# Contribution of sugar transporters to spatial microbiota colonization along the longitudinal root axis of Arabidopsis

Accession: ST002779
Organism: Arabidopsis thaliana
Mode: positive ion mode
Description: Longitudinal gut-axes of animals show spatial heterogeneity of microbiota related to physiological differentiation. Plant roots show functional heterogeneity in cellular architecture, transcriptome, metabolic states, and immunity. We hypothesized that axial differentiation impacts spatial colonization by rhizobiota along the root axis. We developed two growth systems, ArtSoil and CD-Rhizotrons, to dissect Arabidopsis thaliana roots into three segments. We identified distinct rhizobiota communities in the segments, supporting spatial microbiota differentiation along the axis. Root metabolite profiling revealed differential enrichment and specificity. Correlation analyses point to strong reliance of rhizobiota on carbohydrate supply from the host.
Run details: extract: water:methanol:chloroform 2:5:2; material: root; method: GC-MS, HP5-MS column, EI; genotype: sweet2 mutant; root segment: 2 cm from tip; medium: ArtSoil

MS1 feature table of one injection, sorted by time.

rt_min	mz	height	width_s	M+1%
9.28	72.1	4.6e3	2	-
9.28	130.0	1.4e4	2	-
9.28	217.1	1.0e4	1	25
9.28	221.1	5.0e3	1	-
9.28	135.0	4.1e3	1	-
9.28	204.1	4.1e3	1	-
9.28	89.0	3.2e3	2	-
9.28	115.0	2.5e3	2	-
9.28	163.0	2.2e3	2	19
9.28	143.0	1.8e3	2	-
9.28	101.0	8.9e3	2	-
9.28	175.0	8.1e3	1	18
9.28	116.0	6.5e3	3	-
9.28	219.0	3.4e3	2	-
9.28	322.1	2.5e3	1	31
9.28	132.0	2.3e3	2	-
9.28	61.0	1.6e3	3	-
9.28	265.0	1.5e3	1	27
9.30	222.0	2.3e3	1	-
9.31	341.0	2.0e3	2	35
9.32	174.1	3.8e3	2	-
9.33	184.0	1.5e4	2	13
9.33	285.1	6.9e3	1	24
9.33	86.0	3.2e3	2	-
9.33	227.0	1.8e3	2	26
9.35	241.1	1.0e4	2	21
9.35	256.0	5.1e3	1	-
9.35	99.0	4.7e3	2	-
9.35	113.0	3.1e3	2	-
9.35	257.0	1.6e3	2	-
9.36	255.1	5.7e3	1	-
9.37	115.0	3.5e3	2	-
9.37	154.9	1.6e3	2	-
9.38	143.0	5.9e3	2	15
9.40	312.0	2.3e3	2	30
9.42	103.0	5.5e3	2	-
9.42	205.0	1.6e3	1	-
9.42	191.0	2.1e3	2	-
9.44	171.0	4.1e3	2	21
9.45	221.0	9.2e3	1	25
